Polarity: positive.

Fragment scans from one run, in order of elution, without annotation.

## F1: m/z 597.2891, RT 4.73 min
strong (>30%): 597.291
medium (5-30%): 89.060 125.099 133.084 135.087 139.074 143.101 173.096 177.117 227.127 245.137 267.162 276.201 283.157 319.196 335.261 351.215 352.199 379.208 401.222 423.204 437.224 463.260 594.339 595.344
weak (<5%): 99.082 127.073 291.194

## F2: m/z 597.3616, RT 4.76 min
strong (>30%): 595.344 597.360
medium (5-30%): 89.065 105.069 107.103 133.087 135.112 149.139 159.098 161.098 163.109 167.100 177.108 191.110 195.099 236.132 243.151 291.154 299.109 319.189 326.686 393.214 437.216 537.285 594.332 594.368 595.276 595.386

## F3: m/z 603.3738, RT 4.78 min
strong (>30%): 125.094 173.116 209.115 445.244 585.383 601.364
medium (5-30%): 89.059 103.039 113.053 133.084 135.082 151.075 170.111 171.105 177.113 187.092 217.152 259.115 391.198 429.236 441.269 551.358 567.346 570.301 584.305 600.286 600.348 601.426

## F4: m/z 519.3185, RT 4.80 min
strong (>30%): 517.315 519.319
medium (5-30%): 89.063 133.086 144.076 177.114 191.128 291.188 317.174 359.241 461.293 517.250
weak (<5%): 146.093 163.113 175.077 175.104 181.124 267.162 279.180 295.195 331.234 344.211 347.214 362.212 376.207 407.219 476.031 503.325

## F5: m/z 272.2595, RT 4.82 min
strong (>30%): 272.258
medium (5-30%): 96.090 97.103 104.070 113.059 129.089 131.084 138.098 146.996 149.092 156.094 159.081 161.128 163.146 166.073 167.037 177.121 202.080 211.994 217.112 227.096 238.192 239.203 250.011 253.060 254.143 254.236 255.177

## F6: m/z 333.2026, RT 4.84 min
strong (>30%): 333.205
medium (5-30%): 109.096 119.084 149.070 157.105 189.127 241.197 331.189
weak (<5%): 93.071 95.078 98.104 139.116 140.067 171.118 194.072 201.129 201.148 218.155 221.085 235.099 237.049 242.109 283.153 305.146 310.192 313.232 322.205 331.690

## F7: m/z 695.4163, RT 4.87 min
strong (>30%): 695.419
medium (5-30%): 133.084 146.092 155.102 173.116 184.072 207.138 221.134 245.147 291.152 471.244 692.066 692.404 692.763 693.329
weak (<5%): 89.046 177.114 187.098 194.122 317.206 336.229 393.202 443.272 523.302 621.355 634.303 641.296 691.856

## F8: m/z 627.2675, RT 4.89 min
strong (>30%): 624.029 627.272
medium (5-30%): 85.066 89.061 133.086 173.113 177.110 209.114 213.044 213.114 227.059 227.130 245.068 284.083 301.105 387.247 439.162 453.182 454.184 457.180 542.012 559.316 593.331 623.689 624.375 625.036 625.225 625.322

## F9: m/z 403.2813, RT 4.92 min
strong (>30%): 403.281
medium (5-30%): 345.236 347.253 401.192 401.228
weak (<5%): 87.046 89.062 93.072 111.081 137.137 139.109 141.120 143.105 144.095 153.130 156.087 175.143 194.159 206.088 216.190 226.130 247.125 266.054 273.158 283.165 296.259 344.261 377.167

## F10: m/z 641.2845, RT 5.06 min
strong (>30%): 227.127 453.177 641.282
medium (5-30%): 87.045 89.057 125.099 133.088 168.107 171.102 177.106 209.050 213.110 227.058 228.063 245.067 261.152 263.079 301.099 373.204 397.160 453.259 454.183 469.245 471.182 624.341 625.332 638.365 639.343

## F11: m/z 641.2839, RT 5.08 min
strong (>30%): 133.088 227.128 453.178 639.332 641.284
medium (5-30%): 89.060 102.071 125.095 168.104 173.112 177.110 209.046 227.058 245.067 246.158 265.147 331.188 337.226 351.211 376.213 383.202 401.211 454.176 471.182 623.346 625.449 638.393 639.391

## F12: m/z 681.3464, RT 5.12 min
strong (>30%): 679.457 681.346
medium (5-30%): 89.060 133.084 177.111 228.143 421.225 493.245 679.369 679.593
weak (<5%): 140.098 147.101 173.121 175.089 189.110 193.113 209.118 217.122 233.148 246.142 379.166 424.245 426.094 437.193 499.312 566.335 678.357 678.426
